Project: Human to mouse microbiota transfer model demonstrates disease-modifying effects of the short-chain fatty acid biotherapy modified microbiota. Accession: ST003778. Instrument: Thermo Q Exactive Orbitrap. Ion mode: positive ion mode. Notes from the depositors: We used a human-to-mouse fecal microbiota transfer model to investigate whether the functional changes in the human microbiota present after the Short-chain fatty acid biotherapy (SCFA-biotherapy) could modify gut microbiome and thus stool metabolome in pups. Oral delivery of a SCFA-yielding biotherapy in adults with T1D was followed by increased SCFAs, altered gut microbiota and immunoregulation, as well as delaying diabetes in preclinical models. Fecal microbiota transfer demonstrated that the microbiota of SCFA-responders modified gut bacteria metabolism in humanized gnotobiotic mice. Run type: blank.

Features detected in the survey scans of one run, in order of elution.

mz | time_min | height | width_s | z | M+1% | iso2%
199.1084 | 8.01 | 8.6e4 | 21 | - | - | -
138.1155 | 8.02 | 2.0e5 | 45 | - | - | -
156.0770 | 8.02 | 1.5e5 | 60 | - | - | -
339.1428 | 8.02 | 1.1e5 | 41 | - | - | -
365.2069 | 8.04 | 2.0e5 | 17 | - | - | -
353.2070 | 8.04 | 1.1e5 | 26 | - | - | -
167.1070 | 8.04 | 9.7e4 | 10 | - | - | -
449.1935 | 8.04 | 9.1e4 | 10 | - | - | -
212.1763 | 8.04 | 9.1e4 | 8 | - | - | -
227.1393 | 8.05 | 1.2e5 | 5 | - | - | -
119.0898 | 8.05 | 1.1e5 | 42 | - | - | -
319.1403 | 8.05 | 1.0e5 | 26 | - | - | -
148.0396 | 8.05 | 9.8e4 | 42 | - | - | -
173.1290 | 8.05 | 9.0e4 | 38 | - | - | -
130.9667 | 8.07 | 3.3e5 | 391 | - | - | -
340.3154 | 8.07 | 1.3e5 | 7 | - | - | -
295.2499 | 8.07 | 1.0e5 | 27 | - | - | -
141.0661 | 8.07 | 9.7e4 | 24 | - | - | -
355.2237 | 8.07 | 9.5e4 | 43 | - | - | -
159.1496 | 8.07 | 9.2e4 | 40 | - | - | -
357.2831 | 8.07 | 9.2e4 | 53 | - | - | -
349.2646 | 8.08 | 3.4e5 | 48 | - | - | -
257.1499 | 8.08 | 2.9e5 | 145 | - | - | -
193.1342 | 8.08 | 1.4e5 | 156 | - | - | -
242.1866 | 8.08 | 9.3e4 | 26 | - | - | -
212.1395 | 8.08 | 9.3e4 | 15 | - | - | -
348.7742 | 8.08 | 8.6e4 | 9 | - | - | -
253.1800 | 8.08 | 8.4e4 | 13 | - | - | -
677.3785 | 8.10 | 1.6e5 | 16 | - | - | -
252.0484 | 8.10 | 1.3e5 | 19 | - | - | -
467.1516 | 8.10 | 1.2e5 | 26 | - | - | -
478.1437 | 8.10 | 1.1e5 | 22 | - | - | -
593.1264 | 8.10 | 1.0e5 | 8 | - | - | -
171.1205 | 8.10 | 1.0e5 | 22 | - | - | -
394.1895 | 8.10 | 8.5e4 | 17 | - | - | -
639.3897 | 8.12 | 4.3e5 | 18 | 1 | 27 | -
497.3378 | 8.12 | 2.6e5 | 304 | - | - | -
436.1523 | 8.12 | 2.1e5 | 27 | - | - | -
394.1610 | 8.12 | 1.7e5 | 25 | - | - | -
168.0666 | 8.12 | 1.2e5 | 16 | - | - | -
848.4736 | 8.12 | 1.2e5 | 8 | - | - | -
198.1241 | 8.12 | 1.1e5 | 123 | - | - | -
229.1550 | 8.12 | 1.1e5 | 70 | - | - | -
288.0936 | 8.12 | 9.0e4 | 25 | - | - | -
454.8487 | 8.12 | 8.5e4 | 5 | - | - | -
653.3604 | 8.13 | 2.9e5 | 12 | - | - | -
659.3678 | 8.13 | 2.2e5 | 20 | - | - | -
224.1542 | 8.13 | 1.2e5 | 10 | - | - | -
551.1365 | 8.13 | 1.1e5 | 10 | - | - | -
370.2339 | 8.13 | 8.9e4 | 16 | - | - | -
435.7315 | 8.15 | 3.0e5 | 14 | 2 | 51 | -
637.8887 | 8.15 | 2.1e5 | 13 | - | - | -
316.1879 | 8.15 | 1.4e5 | 8 | - | - | -
383.1700 | 8.15 | 1.3e5 | 24 | - | - | -
743.3498 | 8.15 | 1.3e5 | 21 | - | - | -
212.0682 | 8.15 | 1.2e5 | 4 | - | - | -
174.1605 | 8.15 | 1.2e5 | 133 | - | - | -
244.1183 | 8.15 | 9.7e4 | 27 | - | - | -
604.1183 | 8.15 | 8.4e4 | 6 | - | - | -
281.1898 | 8.16 | 4.2e5 | 23 | - | - | -
236.0731 | 8.16 | 3.0e5 | 29 | - | - | -
722.3674 | 8.16 | 2.1e5 | 15 | - | - | -
290.1954 | 8.16 | 1.5e5 | 17 | - | - | -
805.3508 | 8.16 | 1.2e5 | 11 | - | - | -
168.9992 | 8.16 | 1.0e5 | 15 | - | - | -
679.3840 | 8.18 | 1.4e5 | 15 | - | - | -
509.1440 | 8.18 | 1.4e5 | 24 | - | - | -
445.1649 | 8.18 | 1.4e5 | 21 | - | - | -
213.1786 | 8.18 | 1.3e5 | 22 | - | - | -
279.2317 | 8.18 | 1.0e5 | 33 | - | - | -
721.3680 | 8.19 | 2.1e5 | 18 | - | - | -
230.1587 | 8.19 | 1.8e5 | 24 | - | - | -
489.1348 | 8.19 | 1.8e5 | 10 | - | - | -
615.5086 | 8.19 | 1.6e5 | 12 | - | - | -
616.3542 | 8.19 | 1.0e5 | 23 | - | - | -
212.0616 | 8.21 | 2.2e5 | 4 | - | - | -
262.1446 | 8.21 | 1.8e5 | 15 | - | - | -
340.1915 | 8.21 | 1.7e5 | 5 | - | - | -
195.1136 | 8.21 | 1.4e5 | 9 | - | - | -
227.1392 | 8.21 | 1.3e5 | 10 | - | - | -
182.1658 | 8.21 | 1.3e5 | 47 | - | - | -
195.0883 | 8.21 | 1.1e5 | 9 | - | - | -
340.3400 | 8.21 | 1.1e5 | 6 | - | - | -
212.1350 | 8.21 | 1.0e5 | 7 | - | - | -
153.8498 | 8.21 | 9.6e4 | 20 | - | - | -
102.0551 | 8.21 | 8.6e4 | 12 | - | - | -
209.1548 | 8.21 | 8.4e4 | 27 | - | - | -
281.6917 | 8.22 | 1.8e5 | 15 | - | - | -
316.2849 | 8.22 | 1.4e5 | 14 | - | - | -
188.0922 | 8.22 | 1.2e5 | 186 | - | - | -
244.1909 | 8.22 | 9.5e4 | 10 | - | - | -
105.0741 | 8.22 | 9.1e4 | 13 | - | - | -
190.0503 | 8.22 | 8.8e4 | 21 | - | - | -
212.1167 | 8.24 | 2.5e5 | 24 | - | - | -
342.1343 | 8.24 | 2.4e5 | 126 | - | - | -
212.1230 | 8.24 | 1.2e5 | 9 | - | - | -
212.1761 | 8.24 | 1.1e5 | 29 | - | - | -
251.0546 | 8.24 | 1.1e5 | 28 | - | - | -
297.2424 | 8.24 | 1.1e5 | 39 | - | - | -
454.3816 | 8.24 | 9.1e4 | 6 | - | - | -
196.0972 | 8.24 | 9.0e4 | 39 | - | - | -
211.1083 | 8.24 | 8.7e4 | 13 | - | - | -
250.1892 | 8.24 | 8.6e4 | 8 | - | - | -
206.1549 | 8.24 | 8.6e4 | 34 | - | - | -
425.1610 | 8.27 | 9.4e4 | 12 | - | - | -
219.1750 | 8.29 | 1.0e5 | 33 | - | - | -
210.1494 | 8.29 | 9.6e4 | 17 | - | - | -
126.0916 | 8.30 | 9.1e4 | 14 | - | - | -
236.1135 | 8.30 | 8.6e4 | 5 | - | - | -
212.1122 | 8.32 | 2.0e5 | 6 | - | - | -
182.1542 | 8.32 | 9.3e4 | 14 | - | - | -
212.1394 | 8.32 | 8.7e4 | 10 | - | - | -
208.9393 | 8.32 | 8.6e4 | 7 | - | - | -
216.1238 | 8.33 | 8.5e4 | 8 | - | - | -
212.1291 | 8.35 | 2.5e5 | 8 | - | - | -
340.3276 | 8.35 | 1.7e5 | 6 | - | - | -
314.2812 | 8.35 | 1.7e5 | 53 | - | - | -
153.1025 | 8.35 | 9.7e4 | 48 | - | - | -
453.4508 | 8.35 | 8.9e4 | 18 | - | - | -
431.1822 | 8.38 | 1.0e5 | 15 | - | - | -
105.0741 | 8.38 | 8.8e4 | 12 | - | - | -
453.2781 | 8.40 | 1.7e5 | 30 | - | - | -
144.1750 | 8.40 | 1.5e5 | 42 | - | - | -
375.2399 | 8.40 | 1.2e5 | 53 | - | - | -
362.0230 | 8.40 | 1.2e5 | 34 | - | - | -
227.1524 | 8.40 | 1.1e5 | 28 | - | - | -
224.0919 | 8.41 | 1.2e5 | 74 | - | - | -
384.2208 | 8.41 | 1.2e5 | 59 | - | - | -
509.2772 | 8.41 | 1.1e5 | 26 | - | - | -
125.0712 | 8.41 | 1.0e5 | 70 | - | - | -
170.1404 | 8.41 | 8.7e4 | 7 | - | - | -
95.0605 | 8.43 | 2.6e5 | 125 | - | - | -
546.7961 | 8.43 | 1.0e5 | 32 | - | - | -
236.1130 | 8.45 | 8.4e4 | 12 | - | - | -
266.1258 | 8.46 | 8.9e4 | 10 | - | - | -
340.3286 | 8.48 | 1.6e5 | 20 | - | - | -
99.0554 | 8.48 | 9.6e4 | 37 | - | - | -
508.8468 | 8.48 | 8.9e4 | 17 | - | - | -
190.1442 | 8.49 | 1.2e5 | 19 | - | - | -
184.1084 | 8.49 | 1.0e5 | 55 | - | - | -
244.1182 | 8.49 | 9.2e4 | 8 | - | - | -
107.9670 | 8.49 | 8.8e4 | 17 | - | - | -
195.0659 | 8.49 | 8.4e4 | 27 | - | - | -
242.1865 | 8.51 | 8.7e4 | 14 | - | - | -
100.1122 | 8.52 | 1.7e5 | 37 | - | - | -
319.8958 | 8.52 | 1.5e5 | 23 | - | - | -
290.8850 | 8.52 | 1.3e5 | 69 | - | - | -
356.8564 | 8.52 | 1.1e5 | 21 | - | - | -
125.1076 | 8.52 | 9.2e4 | 20 | - | - | -
168.0658 | 8.56 | 9.0e4 | 13 | - | - | -
120.0657 | 8.56 | 8.4e4 | 18 | - | - | -
334.8719 | 8.59 | 9.2e4 | 27 | - | - | -
315.1822 | 8.60 | 1.6e5 | 133 | - | - | -
173.1289 | 8.60 | 1.0e5 | 15 | - | - | -
115.0868 | 8.62 | 8.9e4 | 37 | - | - | -
536.1654 | 8.62 | 8.6e4 | 33 | - | - | -
142.1171 | 8.63 | 2.1e5 | 76 | - | - | -
227.1992 | 8.63 | 9.9e4 | 8 | - | - | -
480.8219 | 8.65 | 8.4e4 | 6 | - | - | -
185.1290 | 8.67 | 9.6e4 | 15 | - | - | -
199.1083 | 8.67 | 8.7e4 | 19 | - | - | -
353.2072 | 8.68 | 9.5e4 | 19 | - | - | -
372.3106 | 8.68 | 8.5e4 | 18 | - | - | -
274.9358 | 8.70 | 1.3e5 | 35 | - | - | -
128.1072 | 8.70 | 9.3e4 | 58 | - | - | -
191.1329 | 8.71 | 1.8e5 | 17 | - | - | -
144.1023 | 8.71 | 9.9e4 | 48 | - | - | -
160.0972 | 8.73 | 3.0e5 | 291 | - | - | -
170.9637 | 8.73 | 1.0e5 | 24 | - | - | -
203.1072 | 8.73 | 9.7e4 | 24 | - | - | -
199.1700 | 8.73 | 9.5e4 | 40 | - | - | -
212.1391 | 8.73 | 8.9e4 | 18 | - | - | -
194.0934 | 8.73 | 8.6e4 | 19 | - | - | -
348.2573 | 8.74 | 1.2e5 | 12 | - | - | -
356.8565 | 8.74 | 1.0e5 | 9 | - | - | -
213.1787 | 8.76 | 1.2e5 | 12 | - | - | -
476.3294 | 8.76 | 1.1e5 | 29 | - | - | -
352.2534 | 8.76 | 1.0e5 | 7 | - | - | -
332.2583 | 8.76 | 1.0e5 | 26 | - | - | -
211.1447 | 8.76 | 8.8e4 | 25 | - | - | -
140.0709 | 8.76 | 8.6e4 | 16 | - | - | -
452.3575 | 8.78 | 1.3e5 | 37 | - | - | -
238.1915 | 8.78 | 1.3e5 | 14 | - | - | -
358.8787 | 8.78 | 1.0e5 | 7 | - | - | -
442.9027 | 8.78 | 8.4e4 | 40 | - | - | -
179.1182 | 8.79 | 1.5e5 | 23 | - | - | -
222.0794 | 8.81 | 3.3e5 | 5 | - | - | -
340.1907 | 8.81 | 2.5e5 | 4 | - | - | -
222.1591 | 8.81 | 2.3e5 | 5 | - | - | -
227.1389 | 8.81 | 1.3e5 | 7 | - | - | -
86.0601 | 8.81 | 1.1e5 | 66 | - | - | -
216.1239 | 8.81 | 9.9e4 | 25 | - | - | -
464.8426 | 8.81 | 9.4e4 | 8 | - | - | -
130.1429 | 8.81 | 8.7e4 | 5 | - | - | -
884.7950 | 8.81 | 8.4e4 | 25 | - | - | -
137.0600 | 8.82 | 1.2e5 | 89 | - | - | -
222.2036 | 8.82 | 1.1e5 | 9 | - | - | -
170.1404 | 8.82 | 9.9e4 | 48 | - | - | -
354.1808 | 8.82 | 9.0e4 | 7 | - | - | -
297.2425 | 8.82 | 8.8e4 | 15 | - | - | -
